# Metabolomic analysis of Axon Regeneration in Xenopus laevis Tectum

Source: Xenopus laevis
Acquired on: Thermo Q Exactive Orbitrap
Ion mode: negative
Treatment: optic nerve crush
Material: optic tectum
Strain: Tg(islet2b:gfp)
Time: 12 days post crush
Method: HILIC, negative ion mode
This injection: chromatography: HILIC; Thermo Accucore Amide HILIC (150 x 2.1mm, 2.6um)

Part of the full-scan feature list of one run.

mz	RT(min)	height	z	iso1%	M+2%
135.9700	0.39	4.5e4	-	-	-
234.7614	0.39	4.3e4	-	-	-
166.8325	0.39	3.2e4	-	-	-
179.9022	0.39	3.2e4	-	-	-
231.9316	0.39	3.0e4	-	-	-
248.8872	0.39	2.9e4	-	-	-
174.8643	0.39	2.8e4	-	-	-
257.8194	0.39	2.8e4	-	-	-
332.9224	0.39	2.8e4	-	-	-
325.1848	0.39	2.7e4	-	-	-
191.8546	0.39	2.6e4	-	-	-
144.8927	0.39	2.3e4	-	-	-
207.9183	0.39	2.2e4	-	-	-
311.1691	0.39	2.2e4	-	-	-
107.9927	0.39	2.1e4	-	-	-
215.8682	0.39	2.1e4	-	-	-
255.8223	0.39	2.0e4	-	-	-
152.9246	0.39	1.8e4	-	-	-
318.7985	0.39	1.7e4	-	-	-
173.0842	0.39	1.7e4	-	-	-
228.9940	0.39	1.6e4	-	-	-
211.0647	0.39	1.5e4	-	-	-
217.8654	0.39	1.4e4	-	-	-
132.8708	0.39	1.4e4	-	-	-
225.8972	0.39	1.4e4	-	-	-
154.9228	0.39	1.3e4	-	-	-
174.0940	0.39	1.3e4	-	-	-
117.0184	0.39	1.3e4	-	-	-
222.0801	0.39	1.1e4	-	-	-
236.0959	0.39	9.6e3	-	-	-
789.4342	0.39	8.0e3	-	-	-
144.9226	0.39	7.6e3	-	-	-
84.9894	0.39	7.6e3	-	-	-
132.8829	0.39	7.4e3	-	-	-
87.7144	0.39	7.2e3	-	-	-
214.1347	0.41	3.8e4	1	23	-
123.9010	0.41	3.7e4	-	-	-
68.9944	0.41	3.5e4	-	-	-
200.1189	0.41	2.6e4	1	16	-
148.9517	0.41	2.1e4	-	-	-
206.0125	0.41	1.6e4	-	-	-
250.1118	0.41	1.1e4	-	-	-
232.1091	0.41	7.2e3	-	-	-
166.0038	0.41	7.0e3	-	-	-
105.9592	0.43	3.8e4	-	-	-
381.1605	0.43	3.5e4	-	-	-
144.9909	0.43	2.3e4	-	-	-
194.9881	0.43	2.2e4	-	-	-
328.1282	0.43	1.4e4	-	-	-
196.8109	0.43	1.2e4	-	-	-
209.0614	0.43	4.3e3	-	-	-
318.0874	0.43	3.6e3	-	-	-
87.7181	0.45	9.8e3	-	-	-
248.9606	0.48	5.6e4	-	-	-
189.9310	0.48	5.5e4	-	-	-
107.9927	0.48	5.2e4	-	-	-
93.0067	0.48	4.2e4	-	-	-
336.8591	0.48	4.2e4	-	-	-
232.7637	0.48	3.6e4	-	-	-
144.8940	0.48	3.3e4	-	-	-
309.9585	0.48	3.2e4	-	-	-
235.9261	0.48	3.2e4	-	-	-
230.7662	0.48	3.2e4	-	-	-
234.7614	0.48	2.8e4	-	-	-
256.0497	0.48	2.7e4	-	-	-
82.9529	0.48	2.7e4	-	-	-
126.8800	0.48	2.6e4	-	-	-
316.9482	0.48	2.6e4	-	-	-
236.0869	0.48	2.6e4	-	-	-
326.8302	0.48	2.4e4	-	-	-
128.8770	0.48	2.3e4	-	-	-
188.9326	0.48	2.2e4	-	-	-
174.8642	0.48	2.2e4	-	-	-
316.8013	0.48	2.0e4	-	-	-
196.9465	0.48	1.8e4	-	-	-
98.9056	0.48	1.7e4	-	-	-
102.9556	0.48	1.6e4	-	-	-
84.9499	0.48	1.4e4	-	-	-
229.7909	0.48	1.1e4	-	-	-
146.8910	0.48	1.1e4	-	-	-
306.7727	0.48	1.1e4	-	-	-
171.8310	0.48	1.0e4	-	-	-
100.9037	0.48	9.9e3	-	-	-
91.0004	0.48	9.8e3	-	-	-
98.9479	0.48	9.8e3	-	-	-
87.7174	0.48	9.8e3	-	-	-
90.9794	0.48	9.5e3	-	-	-
87.7109	0.48	9.4e3	-	-	-
498.7843	0.48	6.0e3	-	-	-
634.6824	0.48	5.2e3	-	-	-
160.8672	0.50	6.8e3	-	-	-
142.8957	0.52	3.6e4	-	-	-
167.8359	0.52	3.2e4	-	-	-
177.8648	0.52	2.9e4	-	-	-
179.8618	0.52	2.0e4	-	-	-
246.8049	0.52	1.4e4	-	-	-
312.7315	0.52	1.1e4	-	-	-
158.8700	0.52	1.0e4	-	-	-
314.7292	0.52	9.4e3	-	-	-
248.8024	0.52	8.0e3	-	-	-
